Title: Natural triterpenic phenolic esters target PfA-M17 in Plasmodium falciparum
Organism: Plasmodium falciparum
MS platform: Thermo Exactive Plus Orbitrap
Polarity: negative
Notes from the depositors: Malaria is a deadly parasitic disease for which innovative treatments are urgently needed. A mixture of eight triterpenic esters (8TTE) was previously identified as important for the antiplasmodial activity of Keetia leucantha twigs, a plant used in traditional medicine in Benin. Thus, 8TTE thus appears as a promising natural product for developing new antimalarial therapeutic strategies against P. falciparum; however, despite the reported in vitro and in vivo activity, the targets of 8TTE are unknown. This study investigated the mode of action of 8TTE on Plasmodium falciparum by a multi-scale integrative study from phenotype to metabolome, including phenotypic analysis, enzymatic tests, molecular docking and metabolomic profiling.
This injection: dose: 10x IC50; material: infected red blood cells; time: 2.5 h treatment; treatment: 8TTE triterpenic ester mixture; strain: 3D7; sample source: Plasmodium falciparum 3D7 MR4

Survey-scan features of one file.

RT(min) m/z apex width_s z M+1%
1.50 118.051 1.6e6 8 - -
1.50 242.085 4.7e5 9 - -
1.51 128.072 1.0e6 2 - -
1.52 116.928 9.5e5 2 - -
1.52 96.970 5.5e5 10 - -
1.53 281.031 7.1e5 10 1 7
1.54 425.146 1.1e6 10 1 12
1.57 323.078 2.4e6 11 - -
1.57 154.062 9.9e5 12 1 7
1.58 299.137 1.6e6 10 1 13
1.61 156.991 2.1e6 10 - -
1.61 222.015 1.6e6 13 - -
1.61 116.928 1.2e6 6 - -
1.61 255.132 5.8e5 10 1 10
1.62 324.083 1.4e6 16 1 10
1.66 198.075 5.0e6 11 1 8
1.67 156.991 3.0e6 4 - -
1.68 116.928 1.3e6 4 - -
1.69 280.078 9.4e5 11 1 11
1.71 156.991 3.2e6 2 - -
1.73 116.928 1.4e6 2 - -
1.73 238.994 7.0e5 20 - -
1.74 156.991 3.5e6 5 - -
1.74 128.072 3.4e6 7 1 7
1.74 305.023 2.8e6 16 1 10
1.74 387.026 8.2e5 14 1 11
1.74 96.970 7.2e5 12 - -
1.75 210.075 9.7e5 15 1 8
1.75 320.997 7.6e5 17 1 10
1.78 401.097 4.8e5 18 - -
1.80 168.066 1.0e6 7 - -
1.80 119.035 7.2e5 5 - -
1.81 156.991 3.2e6 5 - -
1.81 128.072 2.7e6 2 - -
1.83 96.970 7.6e5 4 - -
1.90 96.970 8.5e5 5 - -
1.91 174.956 8.6e5 27 - -
1.92 148.044 3.0e6 2 1 2
1.95 409.099 1.8e6 11 - -
1.95 141.092 4.8e5 44 - -
1.98 116.929 2.0e6 4 - -
2.01 312.050 5.5e5 14 1 9
2.02 230.047 3.4e6 13 1 8
2.03 253.086 4.2e6 4 1 9
2.06 132.012 8.0e5 4 1 4
2.12 149.047 5.7e5 5 - -
2.13 116.928 2.2e6 10 - -
2.15 174.956 8.8e5 13 - -
2.17 156.991 2.2e6 12 - -
2.17 155.002 6.0e5 35 - -
2.20 119.035 6.6e5 9 - -
2.23 174.956 8.9e5 5 - -
2.23 142.020 6.6e5 13 - -
2.23 155.002 6.2e5 4 - -
2.30 203.067 8.4e5 7 1 9
2.35 217.003 1.4e6 29 - -
2.36 96.970 9.7e5 34 - -
2.36 333.049 7.7e5 6 1 13
2.38 260.089 5.2e5 7 1 11
2.39 119.035 6.2e5 9 - -
2.41 155.002 6.6e5 23 - -
2.42 130.087 2.0e6 2 - -
2.45 131.090 1.1e6 2 - -
2.47 246.073 7.9e5 7 1 9
2.48 294.093 5.1e5 15 1 10
2.50 203.067 7.3e5 2 1 7
2.50 119.035 5.3e5 2 - -
2.53 219.062 7.6e5 6 1 8
2.54 96.970 8.9e5 9 - -
2.54 228.064 5.9e5 9 - -
2.55 310.151 5.7e5 11 1 12
2.56 261.182 1.8e6 8 1 14
2.57 174.956 1.8e6 20 - -
2.57 226.075 1.1e6 12 1 7
2.58 283.164 4.7e6 10 1 13
2.63 116.929 2.3e6 2 - -
2.66 156.991 7.3e5 12 - -
2.66 223.020 6.3e5 9 - -
2.67 96.970 8.7e5 4 - -
2.67 217.003 8.3e5 9 - -
2.67 160.935 6.1e5 4 - -
2.68 158.939 6.1e5 9 - -
2.70 116.928 5.1e6 5 - -
2.70 150.042 2.3e6 5 1 6
2.71 128.035 2.4e6 2 - -
2.71 168.028 4.8e5 2 1 5
2.71 102.056 4.8e5 3 - -
2.72 228.049 1.1e6 8 1 8
2.72 117.929 6.3e5 5 - -
2.73 299.122 1.4e6 6 1 11
2.73 243.098 1.1e6 8 1 15
2.73 160.935 8.6e5 10 - -
2.73 349.101 5.9e5 6 1 19
2.74 87.045 4.7e6 3 - -
2.74 181.070 1.7e6 4 - -
2.74 311.161 5.1e5 8 - -
2.75 116.928 4.8e6 7 - -
2.75 102.056 1.3e6 3 - -
2.75 337.063 8.3e5 13 - -
2.78 148.050 2.8e6 5 - -
